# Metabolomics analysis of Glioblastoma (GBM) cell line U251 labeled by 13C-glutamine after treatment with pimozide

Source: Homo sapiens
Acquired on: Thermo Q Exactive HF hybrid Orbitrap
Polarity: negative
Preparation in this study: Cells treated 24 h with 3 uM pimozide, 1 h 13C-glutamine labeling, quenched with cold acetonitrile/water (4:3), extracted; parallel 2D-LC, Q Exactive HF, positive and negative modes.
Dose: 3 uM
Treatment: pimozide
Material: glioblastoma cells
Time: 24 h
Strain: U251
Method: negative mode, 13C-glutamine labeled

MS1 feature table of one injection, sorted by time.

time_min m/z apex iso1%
2.53 160.061 1.3e6 7
2.53 313.088 7.3e5 8
2.53 618.177 2.4e5 -
2.54 309.087 6.1e5 -
2.54 310.090 5.8e5 -
2.58 304.078 1.7e5 -
2.59 172.962 2.0e5 -
2.60 118.014 1.3e6 -
2.60 162.023 5.5e5 -
2.60 187.004 2.9e5 -
2.60 74.024 2.3e5 -
2.60 182.990 4.3e5 -
2.60 71.014 2.8e5 -
2.61 176.975 1.9e5 -
2.62 176.056 1.7e5 -
2.65 346.055 3.6e5 -
2.67 114.019 3.1e5 -
2.68 111.009 7.1e5 -
2.69 193.026 1.7e6 -
2.69 217.083 4.4e5 -
2.69 115.022 4.0e5 -
2.69 217.016 1.7e5 -
2.74 132.868 7.7e5 -
2.75 136.863 3.0e5 -
2.78 128.035 1.3e6 -
2.82 134.865 7.8e5 -
2.82 159.030 2.5e5 -
2.84 168.067 3.0e5 -
2.84 259.005 1.8e5 -
2.86 118.014 4.7e5 -
2.86 186.113 1.8e5 -
2.87 115.004 1.3e6 -
2.88 119.017 1.3e6 -
2.92 137.036 1.7e5 -
2.97 348.898 2.5e5 7
3.00 332.893 2.8e5 7
3.00 370.866 2.1e5 -
3.00 130.051 1.9e5 -
3.00 368.870 2.0e5 -
3.02 275.845 3.9e5 -
3.04 289.067 4.3e5 -
3.04 277.841 3.6e5 -
3.04 281.855 3.2e5 -
3.07 290.873 2.4e5 -
3.07 295.890 8.7e5 -
3.07 201.039 2.2e5 -
3.08 293.893 8.9e5 -
3.08 297.887 2.7e5 -
3.08 288.876 2.6e5 -
3.12 279.857 4.8e5 -
3.21 179.841 6.3e5 -
3.25 183.834 1.7e5 -
3.26 147.030 2.0e5 -
3.34 259.816 7.3e5 -
3.34 125.873 7.3e5 2
3.34 181.837 5.4e5 -
3.34 198.808 4.1e5 -
3.34 163.847 1.7e5 -
3.35 177.845 1.8e5 -
3.36 203.103 1.8e5 -
3.39 161.850 1.7e5 -
3.39 209.833 8.3e5 -
3.39 215.868 6.0e5 -
3.39 203.844 1.7e5 -
3.41 172.842 3.5e5 -
3.43 196.811 3.4e5 -
3.43 193.815 9.3e5 -
3.43 190.928 7.0e5 -
3.43 283.871 4.1e5 -
3.43 277.860 5.1e5 -
3.43 217.865 3.8e5 -
3.43 146.939 3.5e5 -
3.43 174.839 3.4e5 -
3.44 200.805 2.1e5 -
3.45 281.874 4.3e5 -
3.45 163.897 2.0e5 -
3.47 348.897 1.7e5 -
3.51 148.007 1.8e5 -
3.52 290.928 4.7e5 -
3.52 292.925 4.3e5 11
3.52 198.075 4.8e5 8
3.53 276.017 2.2e5 6
3.54 153.869 1.0e6 -
3.54 155.866 6.9e5 -
3.56 178.978 4.2e5 -
3.57 206.973 2.1e5 -
3.59 340.908 2.9e5 13
3.59 137.036 3.2e5 -
3.59 238.025 2.6e5 -
3.60 248.054 1.1e6 12
3.60 383.122 1.8e5 18
3.61 154.062 3.1e5 -
3.62 279.038 1.3e6 10
3.62 174.041 2.3e5 -
3.63 243.062 3.1e5 -
3.63 130.051 1.1e6 6
3.64 147.030 7.1e5 -
3.64 193.073 2.2e5 -
3.64 289.067 1.7e5 -
3.67 195.033 3.1e5 -
